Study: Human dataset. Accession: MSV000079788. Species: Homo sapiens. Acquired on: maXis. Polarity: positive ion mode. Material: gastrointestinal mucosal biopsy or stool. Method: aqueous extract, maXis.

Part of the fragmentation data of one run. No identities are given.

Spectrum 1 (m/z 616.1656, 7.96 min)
498.138=0.04, 499.142=0.03, 555.164=0.04, 557.155=0.48, 558.156=0.19, 559.164=0.05, 614.168=0.07, 616.166=1.00

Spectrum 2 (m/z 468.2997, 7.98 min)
104.105=0.23, 124.999=0.09, 184.071=1.00, 185.074=0.08, 258.103=0.05, 285.235=0.06, 450.289=0.05, 468.300=0.11

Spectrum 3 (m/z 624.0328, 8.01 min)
477.987=0.09, 540.007=0.15, 558.017=0.06, 622.028=1.00

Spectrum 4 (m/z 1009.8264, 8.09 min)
120.080=1.00, 129.102=0.51, 136.077=0.52, 159.092=0.42, 169.091=0.36, 171.114=0.39, 173.132=0.33, 201.127=0.47, 211.145=0.32, 215.091=0.33, 242.155=0.32, 244.096=0.43, 249.123=0.33, 286.132=0.31, 346.167=0.31, 356.139=0.31, 366.129=0.31, 631.347=0.37, 716.930=0.33, 794.400=0.28, 889.544=0.29, 907.496=0.35

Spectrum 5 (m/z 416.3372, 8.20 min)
95.085=0.10, 119.086=0.14, 135.122=0.15, 144.102=0.18, 145.050=0.18, 145.104=0.12, 181.057=0.10, 202.006=0.10, 204.126=0.17, 229.203=0.11, 233.150=0.11, 237.224=0.10, 240.088=0.10, 240.991=0.12, 258.853=0.11, 331.233=0.11, 338.050=0.11, 339.260=0.18, 340.258=0.10, 344.089=0.10, 414.296=0.18, 416.336=1.00

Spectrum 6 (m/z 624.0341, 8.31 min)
393.969=0.04, 477.988=0.06, 540.006=0.16, 558.016=0.05, 622.028=1.00

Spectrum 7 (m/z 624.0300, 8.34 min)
477.988=0.06, 540.005=0.15, 558.016=0.05, 622.030=1.00

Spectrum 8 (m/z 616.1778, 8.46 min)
137.065=0.04, 165.083=0.04, 238.986=0.04, 337.082=0.04, 360.402=0.04, 374.053=0.04, 380.706=0.04, 407.231=0.04, 408.757=0.04, 437.206=0.04, 519.465=0.04, 534.858=0.04, 539.997=0.04, 543.157=0.05, 555.164=0.05, 556.552=0.04, 557.165=0.56, 558.172=0.17, 559.160=0.05, 598.184=0.04, 614.182=0.10, 616.175=1.00

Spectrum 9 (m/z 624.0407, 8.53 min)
393.974=0.04, 455.996=0.05, 477.997=0.07, 540.016=0.15, 558.024=0.05, 622.041=1.00

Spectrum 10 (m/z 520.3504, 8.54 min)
104.109=0.16, 125.003=0.07, 184.078=1.00, 185.080=0.06, 520.349=0.12

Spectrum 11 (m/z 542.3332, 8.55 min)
104.108=0.43, 135.119=0.05, 146.985=0.26, 184.077=0.40, 185.084=0.04, 337.283=0.17, 338.281=0.06, 483.257=1.00, 484.259=0.34, 502.337=0.05, 503.339=0.05, 542.331=0.17

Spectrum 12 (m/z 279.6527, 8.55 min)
102.925=0.19, 104.109=0.72, 112.995=0.50, 118.924=0.37, 125.002=0.21, 131.004=0.20, 135.931=0.18, 136.933=0.21, 137.002=0.16, 139.036=0.20, 149.040=0.18, 154.946=0.25, 162.952=0.44, 163.956=0.16, 166.069=0.33, 180.961=0.42, 184.077=1.00, 185.079=0.17, 192.958=0.18, 198.974=0.21, 210.971=0.24, 216.988=0.16

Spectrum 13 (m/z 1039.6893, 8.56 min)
104.110=0.27, 184.078=0.29, 502.338=0.07, 520.348=1.00, 521.353=0.28, 522.358=0.07, 1039.693=0.14

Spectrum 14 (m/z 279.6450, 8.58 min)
104.107=0.38, 105.111=0.10, 112.989=0.29, 118.919=0.15, 124.999=0.36, 136.931=0.27, 154.939=0.17, 162.944=0.21, 163.010=0.13, 163.955=0.09, 180.955=0.17, 184.071=1.00, 185.070=0.08, 192.957=0.16, 198.962=0.09, 198.980=0.10, 208.009=0.08, 210.965=0.16, 216.975=0.09, 228.976=0.15, 239.099=0.08, 243.129=0.08

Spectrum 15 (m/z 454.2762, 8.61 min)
101.062=0.08, 103.078=0.07, 107.083=0.07, 109.096=0.18, 109.117=0.06, 135.113=0.07, 155.008=0.07, 165.159=0.08, 185.123=0.07, 231.939=0.07, 233.015=0.07, 239.232=0.09, 241.990=0.06, 257.237=0.24, 271.077=0.06, 280.181=0.07, 282.263=0.13, 313.261=1.00, 314.268=0.46, 315.268=0.08, 316.332=0.07, 328.178=0.06

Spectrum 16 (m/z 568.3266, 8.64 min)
104.104=0.23, 124.996=0.08, 184.069=1.00, 185.072=0.09, 550.315=0.06, 568.325=0.17

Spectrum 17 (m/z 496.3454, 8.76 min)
104.108=0.28, 125.001=0.10, 184.077=1.00, 185.078=0.08, 313.276=0.06, 478.331=0.05, 496.343=0.19

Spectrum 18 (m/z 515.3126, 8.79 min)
104.107=0.48, 146.981=0.25, 162.946=0.07, 180.956=0.05, 184.073=0.07, 240.099=0.07, 313.273=0.29, 314.275=0.05, 415.223=0.04, 459.247=1.00, 460.247=0.10, 478.265=0.04, 478.328=0.12, 479.330=0.05, 485.778=0.04, 486.277=0.04

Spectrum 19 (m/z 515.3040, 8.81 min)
104.105=0.55, 105.109=0.06, 146.980=0.32, 162.945=0.09, 184.070=0.08, 212.050=0.04, 240.094=0.06, 313.268=0.28, 314.272=0.05, 334.958=0.04, 415.213=0.05, 449.181=0.04, 459.240=1.00, 460.243=0.13, 467.190=0.04, 478.322=0.21, 515.300=0.04

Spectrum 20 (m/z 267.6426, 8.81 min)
76.956=0.09, 98.983=0.15, 104.104=0.27, 112.991=0.18, 118.917=0.22, 124.996=0.11, 130.998=0.17, 133.981=0.12, 135.918=0.10, 136.928=0.42, 140.920=0.10, 162.942=0.29, 163.948=0.12, 172.951=0.13, 180.955=0.28, 181.021=0.14, 184.071=1.00, 192.954=0.23, 195.938=0.10, 198.969=0.14, 210.963=0.17, 228.971=0.10

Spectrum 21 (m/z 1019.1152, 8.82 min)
104.105=0.54, 159.089=0.08, 184.071=0.54, 286.125=0.06, 313.272=0.09, 459.237=0.15, 460.241=0.14, 478.327=0.17, 496.332=1.00, 497.333=0.35, 498.339=0.08, 518.316=0.37, 519.315=0.30, 520.316=0.18, 521.333=0.07, 537.249=0.06, 673.227=0.12, 674.240=0.09, 991.657=0.13, 992.660=0.07, 1014.627=0.06, 1015.645=0.14

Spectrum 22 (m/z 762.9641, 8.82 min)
104.105=1.00, 110.069=0.15, 129.101=0.34, 159.089=0.23, 184.071=0.23, 198.093=0.15, 213.124=0.13, 217.135=0.14, 314.265=0.20, 449.195=0.17, 459.243=0.36, 478.306=0.43, 485.764=0.26, 496.330=0.27, 497.323=0.16, 515.306=0.54, 515.792=0.20, 515.803=0.28, 518.311=0.31, 519.317=0.15, 521.324=0.14, 554.229=0.13

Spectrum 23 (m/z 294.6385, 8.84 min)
104.105=0.24, 115.964=0.18, 117.964=0.27, 145.974=0.18, 159.020=0.24, 184.066=0.49, 196.927=0.17, 198.089=0.19, 202.932=0.16, 206.922=0.18, 211.950=0.31, 214.938=0.33, 225.932=0.16, 226.939=0.18, 237.988=0.81, 252.949=0.28, 255.012=0.16, 255.995=1.00, 257.990=0.16, 273.006=0.43, 274.017=0.17, 281.004=0.16

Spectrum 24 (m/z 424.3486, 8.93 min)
125.096=0.10, 129.098=0.10, 130.859=0.12, 136.064=0.10, 143.057=0.10, 144.101=0.15, 184.076=0.10, 191.009=0.10, 192.992=0.09, 213.172=0.11, 240.094=0.14, 250.917=0.09, 269.150=0.12, 270.881=0.09, 278.929=0.09, 320.271=0.09, 322.317=0.22, 334.171=0.10, 351.781=0.11, 353.438=0.09, 361.084=0.09, 424.348=1.00

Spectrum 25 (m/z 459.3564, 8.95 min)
133.072=0.04, 136.930=0.09, 146.002=0.05, 151.140=0.05, 182.892=0.04, 201.089=0.06, 210.970=0.05, 266.282=0.11, 272.934=0.04, 287.118=0.04, 308.935=0.04, 346.959=0.04, 373.146=0.05, 390.981=0.04, 400.234=0.06, 415.188=0.05, 417.237=0.37, 418.246=0.12, 433.215=0.07, 451.223=0.10, 457.356=0.08, 459.358=1.00

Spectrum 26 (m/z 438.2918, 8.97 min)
155.008=0.09, 266.280=1.00, 267.283=0.25, 284.290=0.31, 285.293=0.05, 364.255=0.08, 420.279=0.06, 438.291=0.08

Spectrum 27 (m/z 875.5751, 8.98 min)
120.079=0.07, 129.100=0.07, 142.027=0.04, 155.007=0.06, 266.279=0.37, 267.284=0.11, 284.290=0.24, 285.296=0.06, 364.256=0.06, 365.259=0.04, 420.279=0.11, 421.283=0.07, 438.291=1.00, 439.294=0.31, 440.293=0.07

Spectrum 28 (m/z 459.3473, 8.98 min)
124.996=0.05, 140.068=0.06, 146.003=0.06, 154.942=0.07, 176.991=0.35, 195.003=0.11, 210.962=0.06, 228.980=0.06, 234.916=0.06, 266.280=0.13, 270.922=0.06, 278.943=0.06, 284.291=0.13, 308.939=0.11, 360.868=0.05, 364.964=0.09, 399.215=0.08, 417.229=0.61, 433.191=0.05, 451.199=0.08, 457.338=0.08, 459.346=1.00

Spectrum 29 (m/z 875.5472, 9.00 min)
110.068=0.09, 129.099=0.07, 136.073=0.07, 155.006=0.07, 183.139=0.06, 184.065=0.12, 187.103=0.07, 226.104=0.06, 266.272=0.29, 267.274=0.17, 284.282=0.27, 364.248=0.07, 376.156=0.06, 395.234=0.08, 420.270=0.21, 438.277=1.00, 439.278=0.33, 441.276=0.07, 460.247=0.06, 485.236=0.10, 522.333=0.12, 578.264=0.08

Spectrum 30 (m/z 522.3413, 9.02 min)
104.104=0.20, 124.996=0.06, 184.070=1.00, 185.071=0.06, 522.340=0.13

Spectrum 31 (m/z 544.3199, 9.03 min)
104.104=0.30, 105.105=0.04, 146.977=0.24, 184.068=0.20, 339.280=0.21, 340.281=0.06, 441.225=0.04, 485.247=1.00, 486.251=0.23, 487.257=0.04, 544.321=0.18

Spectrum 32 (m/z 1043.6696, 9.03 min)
104.104=0.22, 184.069=0.36, 504.327=0.07, 522.339=1.00, 523.340=0.35, 524.344=0.06, 1043.668=0.14

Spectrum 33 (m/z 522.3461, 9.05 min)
104.105=0.21, 124.998=0.06, 184.071=1.00, 185.073=0.05, 522.345=0.11

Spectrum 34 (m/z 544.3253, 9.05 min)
104.105=0.35, 146.978=0.31, 184.069=0.24, 339.284=0.19, 475.201=0.04, 485.253=1.00, 485.336=0.04, 486.254=0.34, 544.325=0.18

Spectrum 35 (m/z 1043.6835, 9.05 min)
104.105=0.26, 184.069=0.31, 258.105=0.04, 504.333=0.07, 522.344=1.00, 523.345=0.34, 524.348=0.06, 1043.678=0.16

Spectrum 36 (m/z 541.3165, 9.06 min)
104.105=0.59, 105.105=0.05, 124.996=0.07, 146.979=0.17, 184.069=0.18, 198.967=0.05, 243.961=0.04, 263.976=0.04, 265.239=0.04, 339.206=0.07, 339.280=0.26, 340.287=0.09, 441.220=0.06, 445.249=0.04, 457.201=0.06, 475.207=0.09, 485.251=1.00, 486.252=0.16, 504.330=0.12, 505.336=0.07, 511.794=0.06, 522.331=0.04

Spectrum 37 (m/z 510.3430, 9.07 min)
98.981=0.14, 104.104=0.18, 107.085=0.06, 109.099=0.07, 123.116=0.04, 124.996=0.08, 155.006=0.11, 173.020=0.17, 175.146=0.05, 184.070=1.00, 185.071=0.06, 240.093=0.06, 245.220=0.05, 247.050=0.05, 258.107=0.08, 263.232=0.06, 327.292=0.06, 337.266=0.64, 337.357=0.06, 338.270=0.27, 339.277=0.07, 510.347=0.15

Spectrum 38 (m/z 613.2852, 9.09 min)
184.069=0.04, 271.137=0.04, 275.958=0.04, 285.147=0.05, 300.139=0.06, 311.135=0.06, 312.134=0.06, 313.148=1.00, 314.151=0.34, 315.151=0.05, 343.221=0.06, 504.345=0.04, 557.149=0.13, 611.289=0.06

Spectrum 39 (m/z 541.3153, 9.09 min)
104.105=0.37, 146.979=0.25, 175.082=0.07, 184.072=0.25, 192.961=0.07, 212.038=0.08, 221.012=0.08, 231.064=0.08, 235.104=0.08, 240.095=0.08, 308.941=0.08, 339.283=0.26, 345.094=0.08, 397.934=0.08, 434.168=0.08, 457.196=0.09, 475.195=0.22, 485.253=1.00, 485.373=0.12, 486.264=0.16, 504.341=0.08, 539.320=0.10

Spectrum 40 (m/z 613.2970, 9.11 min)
124.083=0.05, 134.105=0.04, 229.116=0.05, 250.306=0.05, 266.257=0.05, 277.979=0.05, 284.127=0.08, 291.967=0.04, 300.830=0.04, 311.139=0.09, 312.234=0.04, 313.156=1.00, 314.158=0.19, 314.210=0.04, 314.292=0.04, 315.151=0.06, 349.381=0.05, 456.683=0.04, 466.016=0.05, 557.159=0.13, 558.172=0.05, 611.280=0.06

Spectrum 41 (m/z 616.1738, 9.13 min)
124.079=0.12, 129.068=0.12, 133.048=0.12, 184.072=0.21, 267.992=0.11, 269.941=0.12, 287.316=0.12, 308.920=0.14, 313.152=0.72, 314.159=0.34, 328.168=0.12, 339.296=0.16, 343.223=0.11, 368.931=0.12, 381.952=0.12, 467.746=0.11, 473.084=0.15, 504.361=0.13, 557.167=0.38, 558.169=0.32, 605.699=0.12, 616.174=1.00

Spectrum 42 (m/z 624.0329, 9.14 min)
455.989=0.04, 475.995=0.05, 477.991=0.07, 540.005=0.17, 558.016=0.05, 622.030=1.00

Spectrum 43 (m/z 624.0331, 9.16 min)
393.971=0.04, 477.991=0.06, 540.006=0.15, 558.017=0.06, 622.030=1.00

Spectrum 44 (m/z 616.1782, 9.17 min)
110.071=0.09, 116.074=0.09, 133.103=0.10, 173.135=0.10, 184.073=0.10, 185.137=0.09, 210.184=0.09, 220.040=0.10, 223.085=0.10, 228.190=0.11, 236.929=0.09, 313.154=0.35, 314.156=0.15, 376.965=0.09, 391.919=0.11, 434.936=0.10, 470.131=0.09, 543.132=0.10, 543.179=0.14, 555.175=0.11, 557.170=0.35, 616.173=1.00

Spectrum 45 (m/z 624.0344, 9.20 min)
475.993=0.04, 477.988=0.07, 540.005=0.15, 558.017=0.06, 622.029=1.00

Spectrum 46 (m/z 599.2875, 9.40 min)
98.984=0.05, 163.166=0.04, 165.090=0.04, 225.101=0.04, 271.144=0.04, 285.158=0.04, 299.139=0.08, 313.155=1.00, 314.158=0.31, 315.164=0.06, 339.289=0.13, 341.299=0.05, 597.272=0.05

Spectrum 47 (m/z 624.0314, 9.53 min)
393.970=0.04, 455.988=0.04, 477.988=0.07, 540.005=0.13, 558.016=0.04, 622.029=1.00

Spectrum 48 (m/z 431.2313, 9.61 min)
97.061=0.12, 105.060=0.11, 107.075=0.15, 112.994=0.98, 119.078=0.12, 139.009=0.14, 146.924=0.13, 149.015=0.18, 159.110=0.11, 160.993=0.11, 169.018=1.00, 169.056=0.12, 170.022=0.11, 184.064=0.20, 207.928=0.10, 221.188=0.10, 251.161=0.10, 273.055=0.11, 294.995=0.12, 345.672=0.11, 347.111=0.11, 429.299=0.18

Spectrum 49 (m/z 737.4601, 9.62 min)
91.047=0.14, 129.096=0.27, 133.081=0.14, 144.063=0.12, 179.132=0.11, 184.064=0.18, 200.134=0.13, 234.125=0.15, 274.146=0.14, 279.092=0.14, 286.092=0.11, 312.170=0.11, 317.132=0.11, 349.147=0.11, 369.201=0.13, 407.177=0.11, 422.230=0.13, 477.209=0.14, 506.337=0.14, 668.382=0.12, 699.849=0.11, 737.459=1.00

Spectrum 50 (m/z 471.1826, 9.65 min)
115.949=0.17, 134.964=0.12, 145.082=0.13, 152.033=0.14, 174.046=0.10, 185.959=0.10, 195.052=0.15, 208.991=0.33, 213.147=0.10, 225.915=0.12, 231.909=0.11, 255.918=0.10, 297.019=0.15, 298.806=0.10, 303.082=0.10, 333.172=0.11, 337.225=0.30, 338.220=0.17, 377.210=0.16, 440.201=0.16, 453.169=0.11, 471.180=1.00

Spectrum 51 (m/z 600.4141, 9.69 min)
113.119=0.08, 117.083=0.06, 133.072=0.16, 154.996=0.16, 177.096=0.09, 195.932=0.06, 240.859=0.05, 267.240=0.05, 301.118=0.26, 303.208=0.05, 313.126=0.13, 314.133=0.10, 319.192=0.17, 321.155=0.06, 323.158=0.08, 324.165=0.07, 325.176=0.08, 339.260=0.09, 340.257=0.06, 341.274=1.00, 342.280=0.25, 525.197=0.06

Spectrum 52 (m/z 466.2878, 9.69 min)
95.077=0.09, 107.078=0.05, 112.991=0.23, 145.091=0.05, 155.001=0.21, 159.097=0.07, 160.109=0.06, 169.011=0.27, 187.018=0.08, 231.043=0.07, 240.945=0.05, 252.013=0.06, 263.216=0.05, 294.291=1.00, 295.293=0.39, 312.297=0.06, 337.248=0.18, 338.250=0.08, 430.340=0.06, 463.258=0.21, 464.267=0.26, 466.285=0.16

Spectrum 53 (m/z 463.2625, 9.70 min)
112.992=0.07, 133.055=0.04, 154.993=0.10, 169.010=0.17, 185.085=0.05, 292.267=0.06, 294.289=1.00, 295.295=0.07, 299.110=0.04, 312.298=0.25, 337.131=0.07, 337.241=0.10, 343.863=0.04, 346.133=0.05, 377.161=0.05, 392.257=0.08, 413.320=0.07, 448.342=0.04, 460.132=0.04, 463.260=0.62

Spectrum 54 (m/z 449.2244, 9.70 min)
95.076=0.08, 109.091=0.08, 112.990=0.86, 119.074=0.04, 121.090=0.08, 123.107=0.04, 133.091=0.05, 137.123=0.04, 149.122=0.08, 169.011=1.00, 175.133=0.06, 187.021=0.20, 189.145=0.06, 263.208=0.12, 337.244=0.86, 337.313=0.05, 338.246=0.21

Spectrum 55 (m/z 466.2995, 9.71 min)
98.977=0.05, 112.992=0.04, 155.000=0.11, 169.014=0.06, 294.299=1.00, 295.302=0.18, 296.307=0.05, 312.305=0.27, 313.311=0.05, 337.248=0.05, 338.258=0.04, 392.272=0.05, 448.284=0.05, 463.273=0.05, 464.277=0.07, 466.295=0.09

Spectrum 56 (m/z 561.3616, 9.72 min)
116.097=0.04, 117.064=0.04, 137.050=0.04, 184.069=0.04, 198.077=0.05, 199.950=0.04, 271.957=0.04, 284.086=0.04, 284.271=0.09, 309.926=0.04, 329.814=0.04, 350.141=0.04, 376.880=0.04, 390.150=0.04, 436.104=0.04, 439.356=0.05, 447.051=0.04, 480.165=0.04, 482.837=0.04, 504.239=0.04, 553.207=0.04, 561.361=1.00

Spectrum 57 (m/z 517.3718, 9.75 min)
112.997=0.03, 133.087=0.04, 136.931=0.03, 179.126=0.03, 184.073=0.05, 241.133=0.04, 256.995=0.03, 285.966=0.03, 321.180=0.03, 337.268=0.03, 341.230=0.03, 359.233=0.03, 361.272=0.03, 362.897=0.03, 397.257=0.03, 463.851=0.03, 466.327=0.03, 473.179=0.03, 476.215=0.03, 477.213=0.03, 509.617=0.03, 517.368=1.00

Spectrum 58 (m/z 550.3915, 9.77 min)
104.108=0.33, 125.000=0.07, 166.067=0.04, 184.075=1.00, 185.077=0.11, 258.115=0.06, 367.329=0.05, 368.323=0.04, 461.251=0.05, 473.309=0.05, 532.381=0.04, 533.378=0.05, 550.392=0.19

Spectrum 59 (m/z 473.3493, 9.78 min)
96.090=0.03, 107.088=0.03, 109.101=0.06, 113.001=0.05, 121.107=0.03, 123.124=0.04, 129.072=0.03, 134.984=0.08, 157.115=0.03, 165.091=0.04, 186.138=0.03, 187.151=0.03, 191.104=0.05, 269.233=0.04, 337.281=0.03, 338.281=0.04, 344.889=0.03, 377.263=0.09, 422.249=0.03, 439.233=0.03, 471.257=0.16, 473.349=1.00

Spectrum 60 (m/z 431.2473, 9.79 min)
47.910=0.05, 95.083=0.09, 105.064=0.08, 109.100=0.06, 112.998=0.53, 123.125=0.05, 133.106=0.08, 135.113=0.05, 149.020=0.05, 161.132=0.06, 163.023=0.05, 165.163=0.05, 169.023=0.50, 210.056=0.05, 213.051=0.05, 243.050=0.05, 243.948=0.05, 257.063=0.09, 297.113=0.06, 326.957=0.05, 360.188=0.05, 429.311=1.00

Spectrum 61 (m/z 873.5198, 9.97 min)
113.000=0.11, 129.102=0.04, 169.025=0.51, 187.036=0.08, 263.239=0.05, 313.272=0.33, 314.275=0.08, 337.275=0.26, 338.280=0.06, 339.291=0.09, 407.252=0.07, 408.260=0.05, 431.255=0.07, 447.247=1.00, 448.248=0.22, 449.251=0.08

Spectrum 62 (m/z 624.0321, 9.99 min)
477.988=0.06, 540.004=0.15, 558.018=0.05, 622.029=1.00

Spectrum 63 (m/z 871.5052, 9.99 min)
112.999=0.07, 134.983=0.05, 169.025=0.33, 170.027=0.06, 263.234=0.07, 313.273=0.28, 337.271=0.24, 338.274=0.05, 407.256=0.06, 447.248=1.00, 448.251=0.22, 449.250=0.07
